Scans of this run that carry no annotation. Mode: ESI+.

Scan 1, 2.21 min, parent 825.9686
mzs = np.array([825.966, 824.010, 823.017, 822.033, 800.721, 713.639, 686.219, 686.052, 672.748, 669.193, 665.980, 659.019, 654.000, 648.967, 634.902, 613.968, 606.735, 599.666, 581.936, 569.727, 547.893, 520.644, 501.822, 501.449, 494.791, 460.821, 432.874])
intensities = np.array([100, 5, 7, 11, 8, 5, 4, 4, 6, 5, 4, 7, 6, 10, 3, 4, 7, 6, 4, 10, 6, 6, 8, 8, 7, 10, 5])

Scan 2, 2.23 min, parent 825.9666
mzs = np.array([825.961, 823.014, 822.033, 785.949, 716.019, 715.914, 695.947, 693.959, 670.823, 663.431, 660.888, 653.955, 650.711, 622.666, 612.353, 610.029, 606.967, 601.801, 583.982, 578.825, 574.870, 566.789, 564.828, 562.997, 559.787, 553.025, 544.317, 516.904, 495.264, 480.865, 468.681, 465.942, 438.974, 410.002, 399.797, 393.068])
intensities = np.array([100, 17, 8, 10, 7, 7, 8, 12, 8, 6, 8, 9, 9, 7, 9, 9, 6, 6, 6, 10, 6, 6, 9, 10, 9, 6, 11, 5, 10, 11, 8, 11, 9, 10, 10, 8])

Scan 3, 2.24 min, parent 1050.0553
mzs = np.array([1050.067, 1048.005, 1032.926, 1029.986, 1014.088, 1012.922, 959.963, 943.990, 922.996, 922.131, 922.010, 881.975, 794.605, 790.837, 789.998, 780.845, 779.911, 774.838, 768.193, 752.793, 739.707, 737.664, 699.683, 672.859, 656.043, 580.727, 574.114, 541.136, 301.072])
intensities = np.array([5, 16, 12, 7, 5, 7, 9, 11, 20, 7, 100, 8, 8, 6, 7, 7, 8, 5, 5, 5, 7, 8, 7, 6, 14, 9, 5, 12, 9])

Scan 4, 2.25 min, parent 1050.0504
mzs = np.array([1048.013, 1018.324, 1014.933, 924.026, 923.011, 922.019, 917.862, 904.945, 891.438, 885.953, 883.052, 875.841, 861.959, 839.693, 829.716, 808.025, 806.805, 786.831, 743.937, 742.924, 712.961, 699.967, 658.990, 657.681, 646.749, 628.825, 624.840, 555.889, 540.893, 532.565, 528.095, 526.785, 267.194, 195.098])
intensities = np.array([5, 8, 7, 7, 27, 100, 7, 6, 4, 5, 5, 4, 5, 10, 6, 6, 6, 7, 7, 8, 8, 5, 7, 9, 7, 7, 7, 6, 7, 5, 7, 8, 5, 6])

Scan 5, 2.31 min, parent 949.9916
mzs = np.array([947.013, 923.986, 922.992, 922.007, 902.006, 818.253, 801.808, 789.966, 780.962, 778.758, 776.657, 750.201, 731.679, 718.173, 702.808, 692.619, 652.496, 647.795, 588.688, 561.880, 536.564, 512.012, 450.750, 352.239, 301.054, 260.086, 258.999, 209.125])
intensities = np.array([6, 6, 11, 100, 8, 5, 6, 6, 8, 5, 6, 6, 5, 6, 8, 10, 7, 10, 6, 5, 5, 4, 7, 8, 12, 5, 8, 8])

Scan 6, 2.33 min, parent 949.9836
mzs = np.array([946.997, 946.151, 945.992, 945.005, 940.980, 940.928, 924.010, 923.029, 922.987, 922.283, 922.006, 851.920, 831.026, 822.099, 790.100, 780.777, 776.752, 775.118, 769.417, 727.824, 706.905, 706.180, 688.869, 684.866, 681.885, 677.838, 674.956, 595.089, 588.068, 480.486, 410.021])
intensities = np.array([7, 7, 16, 6, 4, 6, 8, 8, 6, 4, 100, 9, 8, 13, 5, 7, 5, 8, 9, 5, 5, 8, 6, 14, 11, 13, 4, 8, 8, 10, 8])

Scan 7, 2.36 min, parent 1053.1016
mzs = np.array([1039.909, 1029.946, 1013.904, 943.976, 936.690, 923.053, 923.004, 922.127, 922.076, 922.010, 890.730, 879.974, 867.041, 861.816, 832.801, 817.758, 811.834, 809.008, 803.108, 790.759, 784.646, 750.707, 749.821, 730.879, 702.942, 700.523, 698.738, 617.882, 600.913, 541.943, 531.994, 524.646, 520.931, 460.948, 429.096, 279.110])
intensities = np.array([13, 10, 6, 7, 10, 13, 19, 9, 13, 100, 12, 6, 8, 6, 9, 10, 9, 6, 9, 9, 7, 9, 11, 14, 8, 9, 8, 11, 8, 7, 14, 8, 10, 6, 10, 12])

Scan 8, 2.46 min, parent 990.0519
mzs = np.array([958.785, 944.998, 923.032, 922.996, 922.000, 892.718, 876.931, 868.099, 849.726, 828.465, 822.949, 814.676, 814.186, 788.141, 732.764, 728.777, 722.774, 721.708, 716.829, 698.690, 684.767, 657.797, 652.795, 601.038, 458.929, 452.975, 385.913])
intensities = np.array([6, 8, 7, 7, 100, 7, 13, 4, 7, 7, 5, 9, 8, 6, 6, 8, 4, 5, 5, 10, 10, 7, 6, 6, 4, 6, 10])

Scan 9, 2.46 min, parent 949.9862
mzs = np.array([948.387, 946.043, 943.586, 941.059, 930.354, 923.032, 922.007, 902.009, 831.655, 818.732, 753.066, 730.776, 717.858, 694.843, 687.763, 664.108, 657.981, 644.025, 639.954, 629.753, 597.735, 556.906, 498.488, 489.485, 487.922, 480.485, 411.864, 386.981, 302.068, 301.085])
intensities = np.array([7, 8, 5, 10, 6, 19, 100, 23, 8, 8, 7, 9, 11, 5, 10, 11, 11, 8, 12, 9, 8, 9, 41, 9, 11, 10, 5, 17, 6, 14])

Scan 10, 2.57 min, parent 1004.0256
mzs = np.array([978.151, 963.619, 946.428, 945.986, 945.006, 944.189, 944.007, 922.015, 902.666, 844.924, 839.151, 807.724, 804.909, 802.392, 793.104, 788.802, 786.642, 762.931, 760.421, 755.732, 732.892, 721.810, 713.251, 692.885, 690.764, 689.988, 657.830, 603.964, 597.063, 582.784, 547.499, 498.486, 492.427, 323.055, 261.987, 233.975])
intensities = np.array([20, 6, 5, 11, 22, 12, 100, 37, 9, 11, 9, 6, 8, 10, 10, 10, 9, 8, 24, 9, 10, 8, 12, 8, 17, 6, 13, 15, 13, 10, 10, 18, 14, 17, 13, 7])

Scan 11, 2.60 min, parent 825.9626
mzs = np.array([825.964, 823.013, 750.850, 739.211, 714.978, 712.032, 693.989, 676.683, 672.879, 660.907, 656.818, 620.185, 619.630, 611.785, 584.935, 572.798, 563.869, 558.741, 546.773, 521.098, 500.896, 498.833, 488.233, 433.896, 321.892, 295.019, 275.214, 268.016])
intensities = np.array([100, 9, 7, 11, 6, 11, 7, 13, 7, 6, 6, 5, 8, 4, 7, 10, 6, 8, 4, 8, 12, 6, 8, 8, 4, 25, 12, 4])

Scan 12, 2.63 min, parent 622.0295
mzs = np.array([622.034, 607.013, 559.005, 543.117, 540.008, 531.797, 500.040, 497.134, 482.878, 479.075, 477.983, 476.002, 472.046, 470.019, 396.008, 390.983, 372.950, 344.248, 339.210, 337.052, 334.868, 330.965, 325.051, 322.879, 317.049, 301.073, 271.060, 248.802, 187.001])
intensities = np.array([100, 8, 4, 8, 9, 5, 6, 4, 6, 3, 9, 5, 5, 7, 5, 7, 5, 3, 7, 7, 8, 10, 4, 4, 5, 5, 6, 6, 10])

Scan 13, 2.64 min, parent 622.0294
mzs = np.array([622.026, 603.261, 600.889, 559.025, 541.001, 540.002, 529.080, 523.929, 494.022, 489.085, 485.056, 477.981, 470.291, 456.356, 455.984, 437.984, 421.999, 421.056, 414.952, 413.020, 411.982, 393.972, 380.225, 373.082, 371.969, 370.842, 346.806, 317.948, 301.080, 279.094])
intensities = np.array([100, 5, 3, 4, 4, 19, 4, 2, 4, 4, 7, 4, 5, 2, 6, 5, 6, 4, 5, 5, 2, 3, 5, 5, 4, 3, 4, 3, 5, 4])

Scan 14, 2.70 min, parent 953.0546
mzs = np.array([923.022, 922.090, 922.008, 902.010, 822.045, 789.984, 785.943, 784.860, 773.131, 759.096, 734.908, 729.772, 721.032, 684.346, 682.598, 665.968, 656.978, 426.459, 344.941, 314.153, 279.197, 221.120])
intensities = np.array([34, 6, 100, 7, 7, 4, 6, 10, 6, 6, 6, 7, 6, 4, 6, 6, 6, 7, 9, 5, 4, 6])

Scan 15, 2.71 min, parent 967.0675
mzs = np.array([946.939, 924.045, 924.009, 923.023, 922.008, 852.914, 833.005, 827.150, 785.173, 769.653, 753.818, 747.341, 742.743, 731.778, 717.455, 703.158, 702.940, 700.216, 677.987, 677.959, 666.631, 647.104, 644.986, 608.905, 573.085, 549.982, 546.830, 491.255, 464.697, 414.296, 362.834, 340.007, 301.075, 294.864, 275.876])
intensities = np.array([7, 8, 8, 16, 100, 7, 7, 9, 8, 7, 9, 21, 8, 13, 19, 12, 7, 8, 9, 7, 11, 11, 11, 9, 6, 13, 9, 10, 9, 11, 15, 7, 12, 14, 16])

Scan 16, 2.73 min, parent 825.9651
mzs = np.array([825.968, 822.029, 743.449, 731.026, 710.120, 686.014, 667.896, 654.871, 649.970, 638.971, 603.954, 572.126, 552.866, 546.726, 538.995, 512.882, 510.777, 509.952, 496.952, 468.947, 464.879, 416.926, 383.994, 324.733, 265.905, 263.942])
intensities = np.array([100, 23, 10, 10, 5, 12, 7, 11, 13, 12, 9, 4, 8, 16, 7, 12, 13, 9, 10, 12, 6, 12, 10, 10, 8, 14])

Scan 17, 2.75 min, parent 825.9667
mzs = np.array([825.967, 824.017, 823.114, 823.024, 822.022, 734.947, 699.393, 693.989, 685.066, 665.671, 637.884, 583.982, 579.271, 570.859, 538.685, 501.837, 498.991, 454.827, 421.929])
intensities = np.array([100, 8, 4, 5, 12, 8, 5, 4, 11, 7, 6, 13, 12, 15, 11, 12, 7, 5, 10])

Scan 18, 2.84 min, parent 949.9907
mzs = np.array([950.001, 946.976, 946.029, 923.005, 922.001, 915.991, 903.983, 902.031, 830.736, 820.919, 813.974, 768.549, 758.543, 757.903, 755.808, 732.390, 726.831, 709.906, 688.812, 687.913, 668.735, 661.046, 647.101, 638.668, 623.741, 602.903, 601.856, 555.700, 507.498, 498.497, 489.479, 480.989, 480.466, 451.487, 448.869, 394.701])
intensities = np.array([11, 9, 15, 21, 100, 8, 12, 17, 6, 13, 6, 5, 12, 10, 8, 13, 13, 6, 10, 10, 9, 11, 12, 11, 7, 9, 8, 8, 8, 13, 13, 13, 19, 17, 12, 14])

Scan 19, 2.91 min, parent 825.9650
mzs = np.array([825.968, 823.046, 822.024, 806.401, 752.013, 736.036, 728.697, 710.988, 706.234, 693.978, 693.164, 681.941, 667.894, 663.893, 659.101, 633.859, 620.808, 611.848, 603.890, 598.116, 594.149, 579.857, 544.650, 517.050, 516.770, 500.827, 498.105, 469.922, 468.922, 464.896, 440.959, 431.833, 307.082, 302.970, 268.949, 248.868])
intensities = np.array([100, 11, 18, 10, 7, 11, 15, 17, 14, 7, 9, 12, 13, 10, 10, 8, 9, 14, 13, 14, 13, 10, 7, 8, 8, 10, 8, 10, 8, 11, 10, 10, 15, 14, 11, 7])

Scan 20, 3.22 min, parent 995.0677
mzs = np.array([923.991, 923.033, 922.990, 922.009, 736.797, 730.792, 686.084, 660.899, 609.961, 609.858, 506.730, 347.020, 283.156, 269.208])
intensities = np.array([7, 20, 11, 100, 5, 4, 5, 5, 5, 4, 6, 8, 6, 5])

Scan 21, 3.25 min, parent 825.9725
mzs = np.array([825.961, 806.847, 784.030, 763.289, 746.974, 727.422, 707.465, 705.735, 699.968, 695.997, 693.936, 692.511, 676.937, 674.883, 672.794, 665.808, 653.943, 602.891, 600.797, 593.774, 584.817, 584.159, 582.880, 577.968, 540.941, 540.166, 538.987, 538.045, 528.873, 504.751, 463.806, 462.947, 446.874, 443.468, 425.020, 380.790])
intensities = np.array([100, 8, 9, 8, 11, 7, 11, 6, 6, 6, 8, 10, 7, 8, 5, 7, 5, 5, 9, 10, 5, 10, 6, 6, 4, 8, 11, 9, 9, 6, 8, 9, 8, 6, 10, 14])

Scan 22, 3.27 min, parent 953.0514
mzs = np.array([922.990, 922.006, 848.277, 843.990, 829.990, 824.910, 809.225, 791.006, 787.646, 730.787, 722.836, 722.742, 722.147, 710.736, 702.834, 697.942, 667.683, 660.834, 660.004, 659.107, 657.796, 652.835, 650.875, 634.206, 610.021, 595.742, 593.927, 558.865, 552.588, 548.963, 543.106, 538.045, 500.966, 451.477, 362.986, 329.883])
intensities = np.array([12, 100, 7, 5, 10, 8, 7, 7, 11, 9, 7, 9, 8, 12, 7, 9, 5, 6, 6, 5, 8, 11, 8, 7, 6, 9, 7, 6, 8, 9, 6, 8, 6, 13, 12, 6])

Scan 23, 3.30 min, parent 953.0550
mzs = np.array([923.025, 922.204, 922.015, 915.635, 906.301, 867.029, 838.291, 829.963, 829.436, 806.906, 755.061, 746.258, 736.861, 727.870, 709.817, 703.974, 703.873, 682.892, 677.958, 675.676, 652.862, 644.844, 618.712, 575.730, 574.638, 573.040, 566.027, 553.915, 550.109, 529.000, 520.995, 512.750, 508.846, 505.825, 424.467, 303.153])
intensities = np.array([60, 8, 100, 10, 7, 10, 8, 7, 8, 8, 11, 8, 8, 8, 23, 9, 10, 6, 6, 9, 9, 7, 6, 13, 8, 7, 8, 10, 9, 12, 11, 10, 13, 9, 11, 11])

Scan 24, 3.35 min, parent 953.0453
mzs = np.array([949.215, 924.021, 923.068, 923.013, 922.009, 817.354, 803.774, 796.792, 786.896, 785.103, 782.900, 757.872, 753.991, 747.854, 732.681, 693.745, 683.671, 676.699, 642.953, 641.565, 640.900, 640.711, 626.139, 609.820, 573.792, 572.000, 569.029, 515.816, 480.466, 441.217, 424.470, 422.509, 396.108, 368.977, 363.886, 356.911])
intensities = np.array([6, 6, 7, 24, 100, 8, 11, 6, 7, 6, 6, 8, 5, 5, 12, 7, 8, 7, 7, 5, 5, 6, 6, 7, 10, 9, 6, 12, 9, 6, 8, 11, 13, 8, 5, 5])

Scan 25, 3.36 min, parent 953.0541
mzs = np.array([941.012, 940.951, 935.227, 924.037, 923.024, 922.019, 921.792, 863.097, 828.782, 813.669, 808.998, 799.002, 786.949, 779.686, 776.903, 772.994, 727.918, 723.045, 718.826, 717.883, 707.981, 664.891, 648.001, 616.475, 579.022, 570.798, 562.967, 558.914, 534.811, 531.923, 501.159, 440.009, 337.230, 337.107, 316.974, 217.073])
intensities = np.array([6, 8, 6, 10, 20, 100, 11, 11, 10, 6, 8, 6, 6, 6, 6, 6, 8, 9, 6, 14, 7, 5, 6, 5, 7, 11, 10, 8, 9, 9, 6, 11, 9, 10, 10, 6])

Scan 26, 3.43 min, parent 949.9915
mzs = np.array([945.993, 945.019, 942.989, 941.498, 940.967, 923.073, 922.996, 922.250, 922.008, 909.040, 896.376, 888.249, 850.007, 834.742, 818.882, 809.890, 798.837, 795.764, 784.869, 771.925, 763.251, 760.606, 747.063, 732.769, 727.091, 726.737, 711.606, 703.854, 653.004, 613.343, 606.891, 550.962, 533.185, 518.764, 343.034, 246.117])
intensities = np.array([15, 10, 10, 7, 10, 7, 14, 5, 100, 7, 12, 7, 6, 5, 6, 7, 5, 6, 10, 10, 6, 8, 10, 6, 5, 7, 6, 5, 8, 8, 11, 6, 5, 9, 7, 7])

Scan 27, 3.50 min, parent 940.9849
mzs = np.array([901.987, 877.142, 838.876, 828.836, 825.965, 781.671, 781.041, 773.085, 749.831, 747.992, 741.661, 738.740, 710.870, 701.756, 684.687, 664.020, 654.492, 652.111, 646.815, 619.739, 595.646, 591.647, 577.874, 572.790, 552.899, 534.906, 509.046, 504.789, 471.736, 451.995, 451.494, 407.109, 361.968, 318.980, 235.129])
intensities = np.array([40, 62, 53, 59, 58, 52, 70, 31, 47, 59, 67, 86, 65, 38, 51, 55, 36, 72, 56, 48, 100, 75, 28, 44, 65, 34, 69, 77, 40, 75, 60, 66, 68, 92, 37])

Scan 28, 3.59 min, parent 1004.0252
mzs = np.array([959.511, 945.996, 944.995, 943.991, 931.940, 923.029, 921.989, 895.102, 891.232, 888.182, 879.735, 864.574, 840.736, 829.825, 800.808, 781.178, 776.786, 774.913, 762.784, 761.871, 749.862, 734.666, 734.541, 730.734, 723.893, 687.835, 636.962, 634.794, 586.857, 560.733, 555.008, 536.794, 514.857, 458.006])
intensities = np.array([4, 15, 27, 100, 6, 7, 11, 5, 6, 5, 6, 7, 7, 6, 6, 8, 7, 6, 5, 5, 8, 6, 8, 6, 11, 7, 5, 6, 7, 6, 7, 6, 6, 6])

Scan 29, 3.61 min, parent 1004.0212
mzs = np.array([948.021, 946.005, 945.015, 943.994, 932.044, 929.852, 924.018, 922.002, 911.761, 900.766, 883.001, 880.992, 860.034, 851.874, 844.935, 840.430, 812.358, 808.048, 790.248, 789.903, 783.715, 782.611, 778.641, 756.220, 721.186, 686.898, 670.352, 667.892, 625.856, 624.745, 613.764, 584.951, 576.953, 568.814, 567.394, 396.986])
intensities = np.array([9, 18, 29, 100, 8, 9, 7, 40, 12, 6, 11, 8, 8, 9, 8, 14, 9, 9, 8, 7, 6, 7, 7, 10, 7, 7, 10, 6, 13, 8, 7, 7, 10, 12, 11, 8])

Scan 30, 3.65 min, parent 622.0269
mzs = np.array([622.028, 619.219, 593.945, 569.698, 564.138, 562.511, 559.018, 558.019, 539.989, 509.872, 508.004, 494.779, 488.954, 485.025, 484.973, 478.004, 475.991, 468.040, 443.239, 441.999, 434.083, 423.083, 417.075, 413.975, 393.978, 389.037, 369.016, 357.227, 353.959, 353.406, 353.098, 341.220, 290.927, 283.144, 274.976])
intensities = np.array([100, 6, 6, 9, 5, 11, 10, 11, 5, 8, 9, 9, 7, 10, 17, 9, 11, 7, 8, 11, 7, 7, 16, 15, 10, 7, 5, 8, 5, 10, 8, 11, 12, 11, 5])

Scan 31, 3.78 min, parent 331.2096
mzs = np.array([331.212, 329.190, 263.125, 247.096, 246.069, 197.028, 193.979, 192.034, 184.833])
intensities = np.array([100, 12, 8, 14, 11, 13, 20, 19, 14])

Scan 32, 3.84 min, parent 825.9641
mzs = np.array([825.959, 823.035, 822.999, 822.040, 822.013, 818.575, 748.297, 720.854, 716.900, 640.913, 633.942, 632.810, 602.980, 593.141, 592.489, 591.187, 562.828, 557.665, 557.012, 554.901, 554.166, 539.020, 520.913, 508.815, 492.986, 485.058, 479.130, 474.803, 470.830, 449.064, 422.861, 409.939, 394.916, 390.845, 337.103, 197.034])
intensities = np.array([100, 8, 6, 8, 8, 10, 8, 6, 10, 6, 6, 7, 8, 7, 14, 8, 11, 11, 8, 12, 8, 6, 10, 6, 8, 8, 9, 7, 9, 9, 6, 7, 10, 9, 11, 7])

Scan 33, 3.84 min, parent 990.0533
mzs = np.array([973.369, 944.993, 936.310, 923.009, 922.009, 921.104, 867.372, 860.683, 846.109, 841.852, 834.883, 827.032, 809.774, 806.748, 803.140, 789.758, 784.910, 769.993, 765.149, 760.451, 740.722, 739.933, 721.551, 707.925, 706.000, 704.206, 697.894, 643.857, 617.555, 580.988, 546.882, 507.978, 442.858, 412.946, 344.950, 311.066])
intensities = np.array([12, 6, 9, 16, 100, 9, 6, 8, 10, 8, 8, 9, 8, 11, 11, 6, 10, 10, 9, 22, 15, 12, 17, 8, 10, 10, 18, 10, 9, 11, 7, 12, 8, 12, 14, 10])

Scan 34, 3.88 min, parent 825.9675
mzs = np.array([825.973, 822.033, 810.037, 796.700, 733.014, 721.010, 705.162, 703.230, 684.907, 683.430, 665.902, 663.004, 659.964, 659.042, 646.773, 641.887, 640.667, 635.888, 623.029, 620.893, 611.944, 565.052, 556.865, 553.995, 546.696, 532.883, 519.799, 509.930, 457.890, 452.980, 424.897, 359.712, 322.740, 262.012, 257.923, 223.138])
intensities = np.array([100, 12, 8, 15, 9, 13, 9, 9, 13, 6, 13, 9, 9, 9, 8, 9, 17, 8, 10, 14, 6, 18, 16, 11, 6, 10, 9, 16, 6, 16, 14, 10, 13, 9, 7, 9])

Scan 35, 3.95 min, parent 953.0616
mzs = np.array([944.001, 923.999, 923.135, 923.062, 923.002, 922.123, 922.009, 902.978, 830.166, 827.907, 808.771, 797.793, 783.737, 762.842, 739.728, 736.586, 735.712, 732.929, 709.952, 688.349, 683.013, 675.969, 672.904, 650.942, 640.866, 633.791, 609.946, 596.962, 596.814, 544.956, 538.983, 536.712, 404.997, 401.013, 395.476, 197.966])
intensities = np.array([12, 16, 14, 16, 15, 14, 100, 8, 15, 10, 14, 7, 8, 8, 5, 17, 9, 9, 7, 13, 11, 12, 12, 9, 14, 15, 9, 9, 14, 7, 12, 7, 20, 18, 21, 11])

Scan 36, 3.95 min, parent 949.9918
mzs = np.array([946.012, 944.988, 941.496, 940.986, 922.997, 922.006, 881.986, 821.890, 816.893, 812.867, 811.877, 796.982, 789.894, 780.857, 779.709, 765.560, 765.033, 763.027, 735.832, 677.977, 664.919, 645.033, 636.819, 625.959, 616.563, 593.859, 581.172, 570.815, 556.815, 543.845, 520.966, 508.002, 448.982, 445.714, 429.734, 427.827])
intensities = np.array([7, 6, 24, 10, 15, 100, 7, 13, 13, 9, 7, 8, 5, 5, 10, 5, 8, 12, 7, 8, 6, 8, 7, 9, 5, 9, 8, 24, 6, 8, 9, 10, 16, 10, 5, 7])

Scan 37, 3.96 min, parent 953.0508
mzs = np.array([923.015, 922.018, 916.479, 909.019, 902.001, 900.924, 877.018, 876.793, 821.982, 806.914, 786.856, 778.829, 768.456, 761.289, 750.956, 747.866, 741.841, 732.973, 732.787, 705.246, 701.084, 701.033, 685.955, 671.032, 612.874, 577.351, 574.977, 566.965, 527.043, 506.802, 498.495, 498.238, 393.036, 250.182, 249.125, 221.128])
intensities = np.array([23, 100, 9, 7, 9, 12, 9, 15, 10, 8, 10, 7, 8, 11, 10, 7, 12, 13, 9, 9, 8, 8, 8, 9, 10, 11, 11, 8, 10, 8, 8, 9, 8, 8, 9, 12])

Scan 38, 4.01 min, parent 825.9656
mzs = np.array([825.970, 823.011, 813.188, 796.029, 785.938, 783.805, 704.736, 696.041, 693.931, 659.927, 642.975, 638.825, 636.787, 630.917, 619.652, 615.822, 578.854, 569.488, 545.906, 540.979, 535.137, 513.079, 512.067, 509.796, 441.039, 434.934, 426.815, 419.999, 404.904, 400.726, 390.991, 390.870, 366.942, 357.191, 207.059, 195.099])
intensities = np.array([100, 6, 8, 10, 6, 6, 13, 8, 11, 9, 7, 8, 11, 18, 9, 6, 10, 13, 11, 9, 9, 10, 14, 20, 9, 16, 10, 8, 15, 11, 16, 8, 10, 9, 13, 7])

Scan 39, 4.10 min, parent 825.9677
mzs = np.array([825.960, 822.010, 697.978, 695.986, 694.989, 694.863, 693.927, 688.918, 668.838, 639.000, 631.163, 627.835, 624.443, 601.203, 590.960, 589.785, 586.623, 582.877, 577.936, 564.871, 560.831, 557.844, 552.810, 544.086, 540.702, 537.895, 534.849, 514.011, 490.869, 484.159, 453.968, 423.965, 391.990, 275.120, 269.953, 177.054])
intensities = np.array([100, 10, 11, 18, 10, 12, 11, 15, 11, 12, 14, 14, 16, 12, 10, 14, 12, 19, 15, 14, 13, 10, 11, 11, 12, 10, 17, 15, 14, 15, 12, 10, 12, 15, 10, 11])

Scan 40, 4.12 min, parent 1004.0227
mzs = np.array([949.444, 944.994, 944.826, 943.987, 921.997, 854.922, 850.167, 783.152, 754.663, 746.900, 733.708, 727.671, 726.837, 710.877, 700.909, 698.885, 690.782, 686.792, 683.229, 678.974, 663.817, 648.994, 641.206, 624.213, 551.029, 519.849, 488.073, 487.995, 441.004, 440.852, 175.953])
intensities = np.array([11, 16, 7, 100, 31, 8, 9, 9, 10, 9, 7, 11, 12, 11, 8, 8, 7, 12, 9, 5, 9, 12, 9, 12, 15, 9, 19, 15, 6, 16, 16])

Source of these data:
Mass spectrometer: maXis
Method: C18 reversed phase, ESI, maXis Q-TOF
Run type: standard
Study: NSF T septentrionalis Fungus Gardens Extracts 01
